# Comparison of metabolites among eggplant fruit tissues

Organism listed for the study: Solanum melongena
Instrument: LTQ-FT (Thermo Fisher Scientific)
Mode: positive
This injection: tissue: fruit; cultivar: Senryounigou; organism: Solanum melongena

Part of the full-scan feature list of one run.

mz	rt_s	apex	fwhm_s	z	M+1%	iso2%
932.631	2748	3.1e3	55	-	-	-
559.342	2748	9.0e2	118	-	-	-
871.605	2748	6.8e2	20	-	-	-
811.383	2748	4.7e2	17	-	-	-
304.634	2751	1.5e3	70	-	-	-
188.018	2751	7.0e2	45	-	-	-
687.516	2751	6.7e2	25	-	-	-
1103.542	2751	6.0e2	17	-	-	-
378.008	2751	4.5e2	20	-	-	-
703.509	2754	1.2e3	14	-	-	-
235.191	2754	5.5e2	44	-	-	-
377.041	2757	2.2e3	86	-	-	-
308.001	2757	1.2e3	153	-	-	-
376.019	2759	2.3e3	36	-	-	-
933.634	2759	1.8e3	61	-	-	-
1118.643	2759	1.5e3	30	1	72	-
376.048	2759	1.4e3	222	-	-	-
1119.820	2759	1.2e3	55	-	-	-
570.326	2759	8.9e2	33	2	109	-
810.894	2759	8.0e2	17	-	-	-
610.269	2759	7.8e2	41	-	-	-
811.443	2759	7.5e2	22	-	-	-
743.468	2759	6.9e2	36	-	-	-
540.570	2759	4.3e2	14	-	-	-
1101.787	2762	2.0e3	244	-	-	-
188.017	2762	1.1e3	73	-	-	-
1124.788	2762	7.6e2	22	-	-	-
625.262	2762	7.1e2	25	-	-	-
1134.710	2762	7.0e2	41	-	-	-
743.510	2762	6.1e2	28	-	-	-
380.038	2765	1.6e3	72	-	-	-
380.022	2765	1.2e3	127	-	-	-
810.460	2765	1.1e3	126	-	-	-
309.998	2765	8.9e2	73	-	-	-
753.552	2768	2.8e3	64	1	57	-
559.854	2768	7.0e2	39	-	-	-
378.016	2771	2.5e3	55	-	-	-
609.242	2771	1.1e3	160	-	-	-
117.589	2771	9.0e2	78	-	-	-
1134.748	2773	3.0e3	533	-	-	-
591.498	2773	1.5e3	64	-	-	-
1133.710	2773	1.3e3	30	-	-	-
685.450	2773	4.9e2	25	-	-	-
235.177	2776	2.6e3	118	1	24	-
1124.765	2776	1.2e3	73	-	-	-
611.287	2779	1.3e3	30	-	-	-
1132.655	2779	1.1e3	78	-	-	-
716.523	2779	8.7e2	58	-	-	-
1132.614	2779	7.0e2	144	-	-	-
1103.754	2779	6.6e2	27	-	-	-
610.308	2781	9.3e2	42	-	-	-
699.596	2781	9.2e2	50	-	-	-
754.475	2781	7.5e2	17	-	-	-
377.023	2781	4.7e2	41	-	-	-
377.044	2784	1.8e3	17	-	-	-
1133.569	2784	7.1e2	25	-	-	-
609.266	2787	1.4e3	310	-	-	-
1132.833	2787	1.3e3	412	-	-	-
1101.828	2787	1.1e3	25	-	-	-
188.017	2787	1.1e3	61	-	-	-
189.015	2787	8.7e2	31	-	-	-
376.054	2787	8.4e2	73	-	-	-
1141.709	2787	7.5e2	81	-	-	-
585.451	2790	2.1e3	25	-	-	-
310.310	2790	8.1e2	14	-	-	-
550.828	2790	6.0e2	17	-	-	-
376.010	2790	5.9e2	44	-	-	-
1102.611	2793	9.2e2	42	-	-	-
1132.569	2793	8.7e2	64	-	-	-
1132.878	2793	7.9e2	23	-	-	-
610.234	2793	6.0e2	42	-	-	-
747.505	2795	1.4e3	34	-	-	-
740.504	2795	6.6e2	17	-	-	-
1134.797	2795	6.3e2	17	-	-	-
810.350	2795	5.5e2	11	-	-	-
540.916	2795	5.3e2	20	-	-	-
188.013	2795	5.0e2	42	-	-	-
378.016	2798	2.4e3	40	-	-	-
377.042	2798	2.2e3	17	-	-	-
376.019	2798	2.0e3	60	-	-	-
1123.762	2798	1.6e3	86	-	-	-
810.894	2798	8.1e2	40	-	-	-
379.032	2798	6.6e2	61	-	-	-
1119.655	2801	1.4e3	40	-	-	-
236.180	2801	7.3e2	54	-	-	-
1118.779	2804	2.3e3	36	-	-	-
1125.712	2804	1.5e3	78	-	-	-
1118.629	2804	1.5e3	46	-	-	-
1123.430	2804	3.8e2	32	-	-	-
506.254	2807	2.5e3	11	-	-	-
864.259	2807	1.9e3	11	-	-	-
1132.790	2807	1.7e3	146	-	-	-
1118.549	2807	1.0e3	67	-	-	-
379.028	2807	8.9e2	58	-	-	-
1125.513	2807	8.1e2	35	-	-	-
872.553	2807	7.8e2	37	-	-	-
1125.599	2812	9.8e2	45	-	-	-
117.589	2812	9.8e2	38	-	-	-
810.829	2812	8.5e2	31	-	-	-
810.393	2819	9.5e2	102	2	91	-
1125.556	2819	6.2e2	31	-	-	-
1494.683	2822	1.2e3	23	-	-	-
1132.650	2822	9.4e2	100	-	-	-
1135.753	2822	8.9e2	25	-	-	-
1139.781	2822	7.9e2	46	-	-	-
379.018	2822	5.8e2	20	-	-	-
1102.618	2824	1.2e3	25	-	-	-
236.177	2824	6.2e2	28	-	-	-
1139.524	2827	7.4e2	43	-	-	-
1124.430	2827	6.1e2	17	-	-	-
1134.705	2827	5.7e2	25	-	-	-
376.009	2827	4.6e2	33	-	-	-
1132.705	2830	1.6e3	34	-	-	-
1119.861	2830	8.3e2	22	-	-	-
1140.787	2830	7.5e2	17	-	-	-
189.015	2830	6.7e2	30	-	-	-
742.512	2830	5.8e2	26	-	-	-
609.319	2830	5.2e2	31	-	-	-
1132.564	2830	5.2e2	35	-	-	-
236.184	2833	2.5e3	34	-	-	-
1124.820	2833	9.4e2	70	-	-	-
811.444	2833	6.5e2	40	-	-	-
741.548	2836	1.0e3	39	-	-	-
562.320	2836	6.9e2	19	-	-	-
380.012	2838	5.9e2	22	-	-	-
1123.433	2838	5.5e2	40	-	-	-
117.589	2841	8.3e2	32	-	-	-
1123.472	2841	6.0e2	46	3	235	-
376.019	2844	1.7e3	14	-	-	-
699.495	2844	8.3e2	21	-	-	-
738.507	2844	7.9e2	28	-	-	-
1123.592	2847	1.9e3	120	-	-	-
391.262	2847	1.1e3	14	-	-	-
188.018	2847	8.2e2	26	-	-	-
1119.634	2847	7.6e2	84	-	-	-
1123.861	2847	5.3e2	18	-	-	-
236.184	2849	2.7e3	16	-	-	-
392.273	2849	8.1e2	42	-	-	-
569.805	2849	6.5e2	75	-	-	-
380.038	2852	1.6e3	93	-	-	-
1132.875	2852	7.3e2	47	-	-	-
540.592	2852	6.3e2	29	-	-	-
1102.830	2852	5.8e2	16	-	-	-
741.489	2855	1.4e3	143	-	-	-
1120.696	2855	1.0e3	21	-	-	-
1118.474	2855	5.6e2	23	-	-	-
195.639	2857	1.3e3	13	-	-	-
1125.742	2857	9.3e2	146	-	-	-
1124.784	2857	9.1e2	101	-	-	-
718.538	2857	9.0e2	53	-	-	-
871.498	2857	6.0e2	26	-	-	-
189.015	2857	5.5e2	15	-	-	-
391.296	2860	2.5e3	39	-	-	-
391.263	2860	2.1e3	34	1	39	-
728.567	2860	1.4e3	39	-	-	-
391.301	2860	1.2e3	50	-	-	-
703.510	2860	1.0e3	55	-	-	-
117.589	2860	1.0e3	42	-	-	-
1146.757	2860	8.9e2	18	-	-	-
610.247	2860	4.8e2	18	-	-	-
376.019	2862	2.2e3	26	-	-	-
391.269	2862	2.0e3	36	-	-	-
195.640	2862	1.4e3	31	-	-	-
195.641	2862	1.3e3	23	-	-	-
1101.829	2862	8.7e2	23	-	-	-
510.291	2862	7.5e2	26	-	-	-
392.282	2862	7.0e2	20	-	-	-
378.016	2865	2.1e3	20	-	-	-
999.559	2865	1.8e3	18	-	-	-
698.557	2865	1.6e3	42	-	-	-
741.471	2865	9.4e2	154	-	-	-
380.046	2865	8.4e2	18	-	-	-
379.032	2865	4.8e2	31	-	-	-
811.919	2867	1.7e3	39	-	-	-
1102.581	2867	1.0e3	86	-	-	-
688.501	2867	1.0e3	29	-	-	-
1124.765	2867	1.0e3	29	1	77	-
541.281	2867	8.8e2	20	-	-	-
610.234	2867	5.8e2	31	-	-	-
391.277	2870	2.2e3	39	-	-	-
741.548	2870	2.0e3	42	-	-	-
1494.681	2870	1.2e3	26	-	-	-
1120.757	2870	1.1e3	58	-	-	-
741.582	2870	7.4e2	25	-	-	-
562.321	2870	7.2e2	25	-	-	-
509.288	2872	3.4e3	52	-	-	-
1119.696	2872	2.9e3	23	-	-	-
435.251	2872	2.6e3	29	-	-	-
625.458	2872	1.9e3	52	-	-	-
570.827	2872	1.3e3	28	-	-	-
559.343	2872	8.9e2	10	-	-	-
810.849	2872	5.3e2	26	-	-	-
376.010	2872	5.0e2	42	-	-	-
1133.793	2875	1.0e3	42	-	-	-
872.606	2877	1.2e3	58	-	-	-
741.451	2877	9.8e2	88	-	-	-
810.326	2877	8.3e2	80	2	81	-
195.642	2877	6.7e2	31	-	-	-
1118.599	2880	1.2e3	29	-	-	-
117.589	2883	1.1e3	32	-	-	-
